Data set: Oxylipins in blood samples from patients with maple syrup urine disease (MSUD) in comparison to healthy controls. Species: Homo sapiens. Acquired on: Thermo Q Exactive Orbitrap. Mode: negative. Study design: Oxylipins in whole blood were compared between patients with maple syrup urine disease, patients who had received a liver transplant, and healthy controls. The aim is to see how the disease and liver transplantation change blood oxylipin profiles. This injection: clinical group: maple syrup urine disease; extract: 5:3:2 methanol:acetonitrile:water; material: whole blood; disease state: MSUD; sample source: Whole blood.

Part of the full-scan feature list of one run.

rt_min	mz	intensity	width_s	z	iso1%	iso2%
0.67	400.685	5.7e5	4	-	-	-
0.67	172.898	4.9e5	9	-	-	-
0.67	344.723	4.6e5	4	-	-	-
0.68	108.901	2.4e7	1	-	-	-
0.68	112.895	2.8e6	5	-	-	-
0.68	154.927	1.2e6	9	-	-	-
0.68	128.891	8.0e5	5	-	-	-
0.68	130.888	7.9e5	7	-	-	-
0.68	203.020	6.9e5	6	-	-	-
0.68	174.087	5.6e5	7	-	-	-
0.68	262.759	5.5e5	4	-	-	-
0.68	110.898	1.9e7	2	-	-	-
0.68	240.793	2.1e6	4	-	-	-
0.68	256.767	1.8e6	4	-	-	-
0.68	244.787	1.6e6	4	-	-	-
0.68	226.816	1.5e6	4	-	-	-
0.68	131.081	6.7e5	7	-	-	-
0.68	204.004	5.5e5	4	-	-	-
0.69	316.723	5.6e6	4	-	-	-
0.69	318.720	3.9e6	4	-	-	-
0.69	242.790	3.0e6	4	-	-	-
0.69	332.697	2.9e6	4	-	-	-
0.69	302.746	2.9e6	4	-	-	-
0.69	258.764	2.7e6	4	-	-	-
0.69	260.762	1.8e6	4	-	-	-
0.69	320.717	1.6e6	4	-	-	-
0.69	330.700	1.6e6	4	-	-	-
0.69	392.653	1.5e6	4	-	-	-
0.69	224.819	1.2e6	4	-	-	-
0.69	336.692	1.0e6	3	-	-	-
0.69	468.583	8.4e5	3	-	-	-
0.69	228.813	8.2e5	4	-	-	-
0.69	394.650	8.1e5	3	-	-	-
0.69	270.091	7.4e5	5	-	-	-
0.69	406.630	7.3e5	3	-	-	-
0.69	408.627	7.1e5	3	-	-	-
0.69	542.515	6.5e5	3	-	-	-
0.69	310.115	5.8e5	4	-	-	-
0.69	181.038	5.3e5	6	-	-	-
0.69	670.413	4.8e5	3	-	-	-
0.69	300.749	4.1e6	4	-	-	-
0.69	314.726	2.9e6	4	-	-	-
0.69	334.694	2.3e6	4	-	-	-
0.69	298.752	2.2e6	4	-	-	-
0.69	184.831	2.0e6	4	-	-	-
0.69	168.857	1.9e6	4	-	-	-
0.69	182.834	1.9e6	4	-	-	-
0.69	277.074	1.6e6	2	-	-	-
0.69	390.656	1.5e6	3	-	-	-
0.69	284.775	1.4e6	4	-	-	-
0.69	376.679	1.4e6	3	-	-	-
0.69	450.612	1.3e6	3	-	-	-
0.69	374.682	1.3e6	3	-	-	-
0.69	466.585	1.2e6	3	-	-	-
0.69	150.886	1.1e6	4	-	-	-
0.69	286.772	1.1e6	3	-	-	-
0.69	448.614	1.1e6	3	-	-	-
0.69	267.073	1.1e6	8	-	-	-
0.69	524.544	1.0e6	3	-	-	-
0.69	181.965	1.0e6	5	-	-	-
0.69	304.744	1.0e6	4	-	-	-
0.69	197.939	1.0e6	5	-	-	-
0.69	464.588	9.5e5	3	-	-	-
0.69	526.541	8.9e5	3	-	-	-
0.69	522.547	8.4e5	3	-	-	-
0.69	656.436	8.2e5	3	-	-	-
0.69	367.105	8.1e5	3	-	-	-
0.69	186.828	7.9e5	4	-	-	-
0.69	658.433	7.8e5	3	-	-	-
0.69	540.518	7.6e5	3	-	-	-
0.69	452.609	7.6e5	3	-	-	-
0.69	672.410	7.6e5	3	-	-	-
0.69	598.477	7.5e5	3	-	-	-
0.69	674.407	7.4e5	3	-	-	-
0.69	388.659	7.0e5	3	-	-	-
0.69	378.676	7.0e5	3	-	-	-
0.69	432.640	6.9e5	3	-	-	-
0.69	600.474	6.8e5	3	-	-	-
0.69	358.708	6.6e5	3	-	-	-
0.69	401.991	6.4e5	5	-	-	-
0.69	170.854	6.3e5	4	-	-	-
0.69	417.965	6.1e5	4	-	-	-
0.69	506.573	5.8e5	3	-	-	-
0.69	410.624	5.7e5	3	-	-	-
0.69	538.521	5.7e5	3	-	-	-
0.69	360.705	5.5e5	3	-	-	-
0.69	676.404	5.5e5	3	-	-	-
0.69	446.617	5.3e5	3	-	-	-
0.69	510.567	5.2e5	3	-	-	-
0.69	642.458	4.9e5	3	-	-	-
0.69	482.559	4.9e5	3	-	-	-
0.69	640.461	4.8e5	2	-	-	-
0.69	660.430	4.8e5	3	-	-	-
0.69	596.480	4.7e5	3	-	-	-
0.69	654.438	4.7e5	2	-	-	-
0.69	462.591	4.7e5	3	-	-	-
0.69	436.635	4.6e5	3	-	-	-
0.70	215.032	9.7e7	5	1	7	33
0.70	145.061	6.4e6	7	1	6	-
0.70	135.030	4.8e6	10	-	-	-
